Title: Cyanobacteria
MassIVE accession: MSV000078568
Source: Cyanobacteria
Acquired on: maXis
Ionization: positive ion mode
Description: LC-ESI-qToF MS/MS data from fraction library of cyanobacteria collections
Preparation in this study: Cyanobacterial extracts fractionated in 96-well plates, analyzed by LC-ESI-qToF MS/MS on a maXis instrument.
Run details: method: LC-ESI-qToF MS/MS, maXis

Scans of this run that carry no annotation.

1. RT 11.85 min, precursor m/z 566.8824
```
[159.042] 47
[159.064] 8
[163.023] 7
[227.061] 100
[228.062] 13
[250.223] 8
[280.721] 6
[295.083] 17
[297.090] 8
[362.664] 7
[362.816] 8
[363.102] 60
[364.107] 13
[390.389] 6
[429.521] 6
[431.125] 31
[432.126] 11
[454.396] 6
[482.753] 7
[499.145] 6
[500.154] 6
[508.591] 8
[522.818] 7
[548.844] 7
[559.105] 7
[563.770] 10
[564.830] 8
[564.929] 14
```

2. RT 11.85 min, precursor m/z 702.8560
```
[159.042] 69
[204.164] 8
[227.064] 97
[228.068] 15
[264.271] 8
[289.245] 7
[294.997] 8
[305.226] 8
[335.389] 8
[345.331] 13
[361.319] 9
[363.103] 40
[396.450] 7
[401.418] 8
[412.460] 8
[431.122] 100
[432.141] 9
[434.525] 7
[494.805] 8
[499.142] 21
[500.154] 11
[567.170] 18
[569.697] 8
[633.788] 7
[635.177] 16
[636.191] 8
[662.672] 8
[699.837] 8
```

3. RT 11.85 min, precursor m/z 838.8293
```
[159.042] 16
[217.031] 8
[227.062] 100
[228.066] 7
[291.333] 8
[295.088] 20
[303.146] 6
[363.102] 29
[431.121] 23
[499.140] 8
[540.606] 8
[564.600] 7
[567.168] 26
[568.173] 9
[625.147] 6
[635.177] 20
[636.190] 12
[637.200] 6
[661.126] 6
[703.200] 30
[704.214] 8
[705.229] 7
[727.271] 6
[755.982] 6
[766.936] 7
[771.226] 9
[773.238] 6
[837.177] 6
```

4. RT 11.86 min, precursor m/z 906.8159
```
[159.040] 40
[217.037] 12
[227.062] 100
[228.067] 18
[295.082] 15
[315.244] 10
[363.101] 38
[431.123] 31
[433.114] 10
[466.758] 15
[482.775] 9
[494.806] 13
[499.145] 18
[500.412] 10
[509.345] 13
[567.164] 27
[635.184] 40
[636.179] 13
[703.207] 44
[703.259] 10
[704.210] 13
[771.228] 45
[772.229] 13
[774.270] 9
[839.244] 13
[864.058] 9
[904.005] 23
[904.064] 11
```

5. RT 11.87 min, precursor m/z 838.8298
```
[159.042] 9
[187.203] 5
[227.063] 100
[228.063] 10
[291.333] 6
[295.087] 11
[363.105] 21
[365.167] 5
[380.337] 6
[431.126] 12
[432.135] 6
[448.111] 5
[494.795] 7
[564.590] 5
[565.791] 5
[567.169] 40
[568.170] 17
[584.838] 6
[633.167] 6
[635.185] 20
[636.197] 13
[703.207] 23
[704.199] 7
[707.394] 5
[771.220] 14
[773.235] 5
[775.611] 5
[837.052] 10
```

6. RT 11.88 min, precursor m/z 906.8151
```
[159.037] 15
[159.059] 13
[227.062] 100
[235.244] 11
[274.317] 11
[295.081] 18
[343.070] 11
[363.103] 32
[402.913] 12
[431.123] 16
[489.548] 10
[490.764] 10
[494.808] 27
[499.148] 30
[520.490] 14
[531.516] 12
[538.529] 10
[542.695] 10
[567.165] 28
[574.466] 10
[618.772] 10
[631.294] 11
[635.192] 23
[703.206] 29
[724.193] 11
[771.227] 14
[828.690] 10
[904.006] 14
```

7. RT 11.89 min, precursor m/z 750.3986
```
[693.523] 3
[709.555] 100
[710.559] 38
[711.555] 43
[712.560] 16
```

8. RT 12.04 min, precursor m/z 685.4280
```
[136.108] 6
[137.113] 6
[158.967] 8
[167.144] 6
[206.151] 6
[226.951] 15
[242.929] 6
[283.217] 8
[352.859] 7
[362.926] 6
[379.930] 6
[380.924] 6
[411.882] 6
[414.848] 6
[430.913] 5
[451.078] 6
[482.289] 6
[498.886] 6
[498.917] 6
[546.456] 6
[595.390] 6
[642.431] 8
[645.401] 6
[665.461] 6
[681.384] 6
[682.422] 6
[682.547] 9
[685.431] 100
```

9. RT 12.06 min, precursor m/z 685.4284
```
[158.968] 1
[197.247] 1
[206.002] 1
[226.949] 2
[291.190] 1
[292.959] 1
[350.295] 1
[362.919] 2
[363.932] 1
[371.243] 1
[394.799] 1
[447.903] 1
[458.148] 1
[491.785] 1
[494.556] 1
[503.877] 1
[547.284] 1
[566.880] 1
[568.831] 1
[591.869] 1
[621.388] 1
[621.455] 1
[654.911] 1
[664.491] 1
[674.461] 1
[683.437] 1
[683.635] 1
[685.432] 100
```

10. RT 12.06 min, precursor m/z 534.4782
```
[152.152] 21
[158.963] 41
[166.989] 26
[216.916] 19
[226.950] 46
[227.959] 19
[235.141] 21
[254.282] 19
[262.250] 32
[263.217] 23
[263.246] 19
[284.295] 20
[285.304] 22
[341.268] 20
[362.923] 24
[362.961] 22
[430.916] 20
[497.052] 20
[498.460] 31
[502.886] 37
[516.475] 57
[517.482] 43
[529.917] 23
[531.357] 20
[532.333] 24
[532.469] 20
[532.547] 31
[534.481] 100
```

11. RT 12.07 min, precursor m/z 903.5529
```
[158.962] 27
[226.950] 100
[227.951] 9
[294.937] 16
[311.299] 13
[362.924] 29
[366.915] 13
[430.914] 29
[465.242] 10
[498.896] 12
[503.239] 12
[524.844] 11
[566.886] 22
[593.255] 13
[634.876] 23
[702.869] 41
[703.867] 18
[721.773] 9
[770.845] 29
[771.862] 13
[810.503] 10
[825.531] 21
[826.509] 11
[838.832] 20
[853.531] 12
[885.547] 28
[886.554] 18
[903.559] 57
```

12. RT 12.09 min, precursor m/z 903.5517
```
[158.964] 23
[226.952] 100
[244.104] 13
[247.092] 10
[362.927] 42
[363.936] 12
[379.920] 10
[430.916] 25
[515.234] 10
[525.850] 11
[531.242] 11
[553.385] 10
[573.248] 9
[591.250] 11
[607.081] 12
[634.880] 34
[685.442] 20
[686.442] 13
[693.368] 10
[702.858] 32
[770.851] 23
[825.532] 17
[826.539] 12
[853.253] 12
[854.519] 11
[885.551] 17
[886.552] 26
[901.533] 10
```

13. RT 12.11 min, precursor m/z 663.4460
```
[186.992] 14
[213.129] 9
[226.951] 23
[260.195] 7
[292.205] 9
[298.956] 7
[320.156] 8
[325.118] 9
[362.926] 18
[383.139] 18
[384.148] 12
[418.055] 8
[420.864] 8
[430.914] 9
[439.203] 41
[440.207] 20
[463.859] 7
[495.269] 100
[496.270] 29
[510.558] 15
[551.328] 22
[552.346] 10
[607.392] 46
[608.398] 25
[647.504] 8
[659.389] 8
[661.460] 10
[663.453] 65
```

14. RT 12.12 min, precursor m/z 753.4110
```
[94.061] 4
[158.969] 4
[226.952] 13
[228.951] 4
[279.000] 4
[420.834] 4
[430.911] 5
[442.284] 4
[447.911] 5
[460.958] 4
[625.864] 4
[656.328] 4
[685.434] 100
[686.437] 30
[687.440] 13
[693.346] 5
[694.352] 7
[695.347] 9
[709.382] 56
[710.382] 58
[711.382] 72
[712.383] 33
[713.382] 8
[726.451] 5
[749.528] 6
[751.419] 5
[751.548] 5
[753.410] 12
```

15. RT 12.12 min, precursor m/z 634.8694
```
[90.975] 10
[128.886] 13
[158.964] 74
[175.950] 10
[226.953] 100
[238.173] 9
[253.909] 10
[262.248] 13
[294.940] 23
[320.858] 9
[362.926] 74
[363.972] 12
[364.915] 10
[430.911] 87
[431.928] 9
[432.919] 17
[456.869] 9
[482.523] 9
[483.398] 9
[498.899] 27
[566.891] 12
[569.376] 15
[569.414] 9
[570.499] 11
[593.316] 9
[626.995] 11
[631.411] 9
[632.509] 15
```

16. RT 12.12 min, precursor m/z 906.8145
```
[158.967] 12
[226.953] 100
[243.943] 17
[294.933] 13
[362.926] 30
[408.177] 9
[430.911] 9
[431.922] 9
[461.231] 9
[486.268] 9
[498.904] 10
[566.890] 11
[591.260] 16
[634.669] 8
[634.876] 19
[685.434] 23
[702.868] 17
[770.850] 17
[771.851] 16
[825.538] 16
[826.530] 11
[885.552] 31
[886.553] 28
[887.547] 9
[888.559] 9
[903.565] 56
[903.664] 11
[904.569] 39
```

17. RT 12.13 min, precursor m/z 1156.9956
```
[158.965] 9
[226.952] 16
[322.879] 3
[362.930] 15
[430.909] 5
[490.487] 4
[492.362] 4
[494.565] 100
[495.568] 43
[496.575] 13
[498.902] 5
[685.433] 4
[770.333] 3
[928.778] 4
[1157.009] 14
```

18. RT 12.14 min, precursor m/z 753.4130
```
[158.964] 6
[226.951] 5
[226.977] 5
[387.212] 4
[413.142] 4
[417.120] 5
[655.313] 4
[685.437] 100
[686.440] 42
[686.524] 4
[687.445] 22
[688.454] 6
[693.346] 5
[694.343] 6
[695.350] 8
[703.465] 5
[709.384] 60
[710.384] 41
[710.461] 4
[710.876] 5
[711.381] 42
[712.379] 26
[713.230] 5
[713.387] 4
[714.398] 5
[750.397] 5
[750.897] 4
[753.420] 24
```

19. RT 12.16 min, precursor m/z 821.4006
```
[145.115] 7
[156.174] 8
[159.007] 10
[160.147] 10
[160.202] 7
[161.145] 12
[227.007] 7
[291.269] 5
[357.161] 5
[357.293] 5
[363.012] 7
[458.346] 5
[478.503] 7
[514.992] 5
[545.586] 6
[578.915] 5
[651.806] 5
[681.132] 5
[682.963] 5
[685.132] 7
[685.603] 100
[686.608] 32
[687.610] 16
[726.636] 8
[756.817] 5
[778.974] 6
[818.857] 8
[819.546] 7
```

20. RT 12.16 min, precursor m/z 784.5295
```
[107.100] 9
[118.150] 24
[119.160] 10
[122.127] 93
[123.122] 39
[124.117] 23
[125.125] 12
[201.007] 9
[227.005] 42
[232.961] 9
[263.192] 10
[308.961] 10
[369.305] 9
[398.977] 9
[431.012] 9
[446.950] 11
[452.916] 10
[495.405] 12
[499.019] 13
[532.595] 9
[635.093] 9
[646.784] 10
[664.629] 13
[685.599] 100
[686.604] 30
[687.607] 29
[726.631] 13
[780.748] 11
```

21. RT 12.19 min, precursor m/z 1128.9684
```
[159.043] 11
[227.061] 16
[243.041] 4
[295.085] 4
[363.097] 4
[369.374] 4
[380.091] 6
[448.123] 4
[465.756] 4
[466.758] 100
[467.764] 46
[468.771] 9
[499.144] 6
[517.141] 4
[635.168] 4
[685.756] 6
[742.129] 4
[775.172] 4
[777.139] 4
[838.815] 5
[888.920] 4
[907.248] 4
[1017.269] 4
[1034.198] 4
[1057.814] 5
[1067.308] 4
[1069.045] 4
[1126.265] 5
```

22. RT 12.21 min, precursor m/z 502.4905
```
[133.052] 12
[146.191] 14
[159.038] 14
[184.979] 16
[227.061] 100
[228.064] 52
[229.065] 14
[284.116] 14
[295.071] 13
[313.023] 13
[321.022] 25
[363.097] 25
[364.097] 15
[365.261] 14
[367.101] 14
[369.443] 12
[384.342] 14
[423.124] 13
[430.911] 13
[432.123] 16
[433.123] 16
[444.334] 14
[465.203] 12
[475.118] 15
[499.600] 20
[499.734] 16
[500.711] 15
[500.759] 31
```

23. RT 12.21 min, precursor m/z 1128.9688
```
[185.979] 6
[217.206] 5
[227.062] 33
[228.062] 6
[234.231] 7
[364.102] 5
[431.120] 6
[451.175] 5
[466.311] 6
[466.698] 5
[466.759] 100
[466.892] 6
[467.764] 41
[467.852] 7
[468.772] 7
[499.147] 5
[503.122] 6
[549.518] 6
[567.154] 6
[592.550] 7
[649.565] 6
[792.230] 6
[856.261] 8
[960.322] 7
[976.317] 7
[990.263] 5
[1005.886] 6
[1032.183] 6
```

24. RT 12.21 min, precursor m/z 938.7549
```
[159.040] 40
[217.027] 9
[227.061] 100
[277.275] 8
[277.310] 44
[278.343] 10
[321.023] 10
[363.104] 21
[423.087] 10
[431.119] 15
[486.160] 10
[499.129] 19
[503.484] 9
[522.855] 9
[534.208] 9
[554.153] 9
[567.156] 11
[568.188] 11
[612.522] 9
[635.179] 25
[649.585] 11
[699.615] 12
[700.597] 9
[700.762] 10
[771.227] 13
[873.279] 10
[936.022] 11
[936.090] 10
```

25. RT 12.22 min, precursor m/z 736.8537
```
[115.127] 11
[159.041] 21
[227.061] 100
[228.068] 15
[229.062] 9
[268.251] 9
[299.072] 8
[299.117] 9
[305.326] 9
[306.273] 8
[358.407] 12
[379.413] 8
[403.164] 9
[431.122] 44
[441.514] 11
[447.099] 8
[496.810] 10
[499.142] 8
[516.151] 9
[567.164] 24
[591.136] 10
[625.065] 9
[668.351] 9
[703.231] 8
[705.202] 10
[733.925] 15
[734.168] 13
[735.032] 10
```

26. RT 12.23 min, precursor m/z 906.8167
```
[159.040] 13
[227.061] 100
[241.288] 11
[295.080] 19
[363.103] 42
[364.109] 14
[390.443] 11
[428.383] 10
[431.117] 17
[499.139] 35
[502.748] 10
[503.486] 12
[531.500] 16
[567.166] 11
[575.535] 13
[591.546] 11
[635.189] 32
[703.200] 29
[771.227] 27
[809.154] 10
[825.923] 16
[826.923] 19
[827.941] 13
[885.985] 24
[886.991] 16
[887.977] 11
[903.993] 40
[905.008] 25
```

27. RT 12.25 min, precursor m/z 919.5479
```
[227.063] 36
[363.099] 11
[441.509] 10
[477.498] 11
[499.144] 10
[503.485] 32
[504.492] 10
[505.495] 10
[531.493] 24
[532.485] 11
[533.503] 17
[535.489] 13
[536.489] 11
[537.503] 10
[559.507] 14
[561.518] 11
[563.531] 10
[591.544] 100
[592.547] 58
[593.551] 24
[627.572] 14
[659.608] 26
[660.611] 13
[676.607] 10
[677.620] 33
[678.624] 10
[788.231] 10
[887.962] 11
```

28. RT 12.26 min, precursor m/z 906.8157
```
[159.041] 14
[227.061] 100
[250.224] 6
[295.092] 7
[296.083] 8
[363.101] 31
[431.121] 19
[473.455] 8
[499.142] 13
[567.156] 12
[568.169] 7
[575.536] 12
[575.715] 7
[635.185] 12
[661.603] 9
[661.784] 7
[685.753] 7
[703.207] 30
[704.206] 12
[771.226] 22
[809.906] 8
[826.928] 8
[839.244] 7
[853.954] 12
[885.968] 7
[886.981] 15
[903.995] 29
[905.008] 33
```

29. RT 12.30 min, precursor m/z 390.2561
```
[159.041] 53
[166.166] 48
[176.156] 59
[179.073] 36
[184.980] 52
[222.215] 59
[253.003] 52
[368.999] 100
```

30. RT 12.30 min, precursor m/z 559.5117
```
[159.042] 94
[217.034] 41
[223.007] 47
[227.063] 85
[228.068] 42
[242.195] 56
[247.155] 53
[331.005] 47
[357.334] 45
[363.100] 64
[421.074] 44
[431.112] 47
[494.253] 45
[524.228] 45
[538.819] 52
[541.827] 47
[556.597] 44
[556.749] 100
[557.631] 55
[557.666] 52
[557.711] 44
[557.750] 39
[557.847] 40
```

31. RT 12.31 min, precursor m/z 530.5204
```
[159.039] 15
[201.049] 8
[227.063] 100
[228.065] 7
[244.057] 9
[295.075] 7
[363.100] 13
[431.121] 5
[435.315] 8
[488.711] 16
[495.604] 10
[496.220] 9
[499.138] 6
[528.087] 8
[528.586] 7
[528.682] 9
[528.766] 8
```

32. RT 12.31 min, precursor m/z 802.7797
```
[136.179] 9
[137.180] 9
[142.149] 8
[146.189] 10
[159.041] 27
[227.062] 100
[245.053] 9
[316.056] 7
[363.104] 26
[431.122] 30
[447.103] 7
[466.763] 12
[494.817] 9
[499.143] 15
[500.158] 7
[513.174] 9
[635.182] 21
[640.867] 8
[640.903] 8
[703.210] 9
[741.962] 10
[771.229] 11
[784.282] 8
[798.918] 7
[799.976] 8
[800.026] 7
[800.887] 10
[801.013] 8
```

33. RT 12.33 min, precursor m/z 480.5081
```
[107.138] 91
[179.848] 90
[200.096] 64
[269.007] 68
[271.015] 76
[441.505] 76
[442.513] 69
[467.727] 64
[478.478] 64
[478.761] 100
[480.505] 63
```

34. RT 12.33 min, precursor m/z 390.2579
```
[166.164] 74
[176.161] 64
[179.077] 74
[184.975] 100
[264.170] 66
[350.980] 62
[388.431] 53
[388.478] 98
```

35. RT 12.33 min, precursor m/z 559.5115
```
[159.038] 67
[201.058] 100
[227.060] 59
[272.019] 72
[295.082] 61
[363.084] 66
[391.340] 66
[393.114] 61
[421.091] 74
[423.095] 59
[431.122] 84
[515.160] 85
[544.694] 72
[556.095] 84
[556.555] 64
[556.607] 61
[556.733] 41
[556.827] 64
[557.104] 71
[557.714] 64
[557.762] 64
[557.852] 66
```

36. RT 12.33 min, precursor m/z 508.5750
```
[240.040] 43
[371.351] 38
[426.406] 38
[441.351] 64
[441.510] 77
[442.514] 45
[443.143] 48
[458.678] 65
[475.704] 41
[489.753] 41
[490.057] 41
[494.718] 40
[499.133] 40
[503.129] 50
[505.755] 36
[506.770] 41
[506.816] 100
```

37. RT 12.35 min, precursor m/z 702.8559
```
[146.190] 7
[159.042] 42
[227.061] 100
[229.070] 8
[266.102] 5
[274.269] 5
[307.060] 6
[323.238] 6
[345.333] 10
[363.101] 35
[408.087] 6
[431.119] 82
[432.123] 8
[433.131] 5
[465.447] 5
[494.809] 6
[498.928] 5
[499.141] 17
[500.139] 8
[567.163] 20
[568.149] 9
[569.640] 5
[570.205] 5
[633.765] 5
[699.314] 7
[699.906] 10
[700.909] 5
[701.088] 5
```

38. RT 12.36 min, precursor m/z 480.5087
```
[144.075] 71
[243.050] 53
[277.105] 63
[321.019] 60
[354.974] 55
[367.076] 70
[441.506] 100
[465.752] 53
[468.876] 59
[477.585] 67
[477.755] 75
[478.722] 69
[478.761] 47
```

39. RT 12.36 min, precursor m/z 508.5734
```
[159.042] 100
[167.124] 48
[217.144] 43
[227.069] 63
[234.191] 43
[251.076] 66
[252.991] 44
[299.062] 43
[308.957] 65
[371.347] 50
[379.276] 51
[435.095] 46
[441.499] 88
[442.501] 54
[464.348] 49
[466.689] 43
[472.033] 55
[476.524] 43
[505.595] 37
[506.583] 33
[506.771] 41
[506.809] 90
```

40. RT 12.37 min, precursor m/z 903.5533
```
[159.040] 10
[227.062] 100
[363.104] 40
[431.124] 17
[460.451] 27
[461.452] 11
[492.488] 28
[493.496] 13
[499.143] 20
[505.469] 14
[515.492] 10
[516.489] 11
[517.505] 10
[519.482] 33
[520.496] 56
[521.499] 25
[533.512] 14
[548.537] 28
[575.543] 15
[593.557] 20
[606.572] 40
[635.180] 33
[703.200] 21
[704.697] 10
[771.217] 24
[827.925] 10
[886.010] 19
[886.988] 24
```

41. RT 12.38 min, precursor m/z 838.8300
```
[159.039] 8
[175.203] 5
[227.061] 100
[228.063] 13
[229.067] 4
[244.063] 5
[295.081] 10
[363.099] 25
[388.234] 5
[429.143] 5
[431.120] 21
[432.126] 8
[474.544] 5
[499.136] 6
[500.009] 5
[540.603] 6
[543.416] 5
[567.160] 29
[569.155] 5
[573.809] 5
[635.183] 14
[703.199] 17
[704.206] 9
[771.217] 8
[790.767] 5
[801.913] 5
[836.168] 4
[836.878] 5
```

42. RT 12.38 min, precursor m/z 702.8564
```
[93.115] 5
[135.119] 5
[159.040] 55
[198.194] 7
[217.027] 6
[227.061] 100
[228.068] 7
[235.241] 5
[295.086] 23
[330.798] 7
[362.985] 5
[363.101] 40
[364.103] 6
[390.465] 6
[429.263] 5
[430.026] 6
[431.120] 77
[434.123] 5
[499.146] 28
[500.145] 10
[551.788] 5
[567.166] 14
[568.161] 7
[631.951] 7
[638.897] 5
[687.084] 5
[699.890] 7
[699.963] 7
```

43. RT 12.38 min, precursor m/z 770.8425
```
[91.023] 7
[145.169] 7
[159.041] 24
[227.061] 100
[228.065] 14
[233.259] 6
[235.242] 11
[239.232] 6
[243.059] 7
[291.341] 7
[295.083] 9
[311.078] 6
[319.377] 7
[347.204] 8
[363.101] 24
[364.100] 7
[431.118] 50
[438.406] 6
[473.307] 6
[499.143] 47
[500.154] 9
[567.158] 51
[568.258] 7
[635.183] 17
[703.206] 13
[704.888] 7
[715.020] 6
[767.883] 9
```

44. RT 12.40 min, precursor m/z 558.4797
```
[223.081] 25
[227.061] 100
[244.035] 20
[255.105] 19
[273.268] 26
[295.096] 24
[319.302] 21
[325.034] 19
[353.068] 35
[353.258] 29
[353.344] 19
[357.156] 20
[363.094] 34
[370.070] 19
[392.419] 23
[489.118] 25
[491.520] 23
[515.253] 22
[525.568] 26
[526.559] 21
[546.683] 25
[555.455] 20
[555.605] 24
[555.815] 21
[556.136] 31
[556.394] 21
[556.612] 26
[556.781] 27
```

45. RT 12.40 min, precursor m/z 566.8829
```
[91.029] 7
[157.023] 11
[159.040] 92
[220.265] 9
[223.006] 8
[227.060] 100
[228.071] 8
[293.009] 8
[295.082] 43
[296.084] 11
[327.371] 7
[331.001] 7
[349.210] 7
[363.102] 74
[364.105] 15
[365.112] 7
[431.125] 65
[432.122] 15
[499.138] 9
[500.153] 7
[502.728] 7
[524.658] 11
[530.779] 13
[534.087] 8
[534.607] 10
[563.924] 9
[564.013] 9
[564.699] 13
```

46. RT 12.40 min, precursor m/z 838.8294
```
[159.039] 24
[175.212] 5
[227.061] 100
[228.071] 9
[229.066] 5
[295.076] 14
[306.321] 5
[307.294] 5
[335.285] 4
[363.104] 21
[431.124] 20
[432.124] 5
[466.770] 5
[499.144] 13
[510.565] 5
[522.810] 5
[530.655] 6
[558.765] 5
[567.166] 37
[568.179] 6
[635.180] 19
[636.183] 10
[703.198] 25
[703.963] 6
[704.212] 7
[705.285] 6
[771.222] 18
[835.157] 5
```

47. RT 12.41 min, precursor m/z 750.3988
```
[159.043] 10
[227.059] 38
[271.238] 9
[316.314] 9
[339.274] 9
[373.417] 9
[431.119] 15
[447.090] 9
[494.802] 15
[499.150] 11
[522.851] 8
[546.535] 8
[567.169] 10
[621.773] 8
[635.174] 8
[685.762] 15
[686.787] 15
[693.668] 12
[694.681] 10
[709.719] 100
[710.724] 45
[711.720] 23
[712.725] 11
[727.744] 8
[727.804] 8
[730.810] 8
[747.193] 10
[748.218] 16
```

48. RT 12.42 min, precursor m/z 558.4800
```
[137.175] 21
[159.005] 37
[184.931] 20
[216.977] 41
[218.972] 21
[227.007] 100
[305.342] 19
[330.923] 26
[352.987] 22
[354.977] 32
[363.015] 41
[398.285] 20
[420.760] 22
[420.995] 61
[421.361] 19
[423.001] 26
[423.992] 19
[431.022] 46
[471.958] 20
[488.464] 19
[491.424] 22
[526.442] 37
[537.317] 19
[541.714] 20
[552.563] 22
[555.022] 19
[556.495] 26
[556.619] 31
```

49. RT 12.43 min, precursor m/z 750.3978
```
[159.001] 11
[227.005] 24
[230.983] 11
[243.196] 10
[302.978] 9
[363.019] 31
[366.993] 13
[420.969] 12
[446.991] 10
[448.026] 10
[489.912] 11
[494.691] 16
[496.703] 9
[502.996] 11
[685.602] 10
[686.592] 10
[695.560] 11
[709.550] 100
[710.560] 35
[711.552] 37
[711.669] 14
[712.558] 20
[712.636] 9
[746.669] 12
[747.029] 17
[747.279] 9
[748.028] 13
[748.710] 9
```

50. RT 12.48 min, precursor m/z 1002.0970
```
[103.971] 8
[158.963] 11
[226.951] 56
[252.876] 8
[296.991] 8
[315.144] 9
[323.044] 11
[357.135] 9
[362.924] 13
[392.278] 9
[419.138] 9
[423.280] 9
[430.916] 22
[466.537] 10
[467.538] 17
[488.879] 16
[494.565] 100
[495.574] 33
[496.570] 9
[497.578] 8
[522.598] 15
[582.434] 9
[587.026] 9
[702.877] 10
[798.994] 9
[838.829] 10
[868.337] 8
[937.819] 9
```

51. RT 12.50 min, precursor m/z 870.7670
```
[158.965] 17
[196.138] 10
[226.951] 100
[228.076] 10
[242.924] 7
[252.867] 8
[262.216] 7
[294.936] 12
[326.887] 7
[362.924] 30
[395.078] 8
[430.913] 9
[430.948] 7
[455.504] 7
[494.573] 7
[498.907] 24
[498.947] 7
[566.889] 25
[568.916] 7
[625.820] 7
[634.889] 18
[675.338] 8
[702.859] 9
[725.117] 8
[745.784] 8
[756.377] 7
[757.001] 8
[770.870] 10
```

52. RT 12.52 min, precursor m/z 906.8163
```
[158.963] 22
[226.948] 100
[227.960] 7
[294.932] 9
[362.920] 22
[363.926] 8
[430.911] 14
[431.915] 7
[459.210] 6
[460.218] 10
[492.251] 8
[494.556] 10
[498.889] 7
[519.236] 10
[521.239] 18
[548.269] 6
[566.880] 9
[566.919] 9
[606.271] 7
[634.868] 21
[635.298] 6
[702.860] 14
[703.860] 6
[770.842] 11
[838.818] 7
[887.548] 6
[903.558] 19
[904.542] 9
```
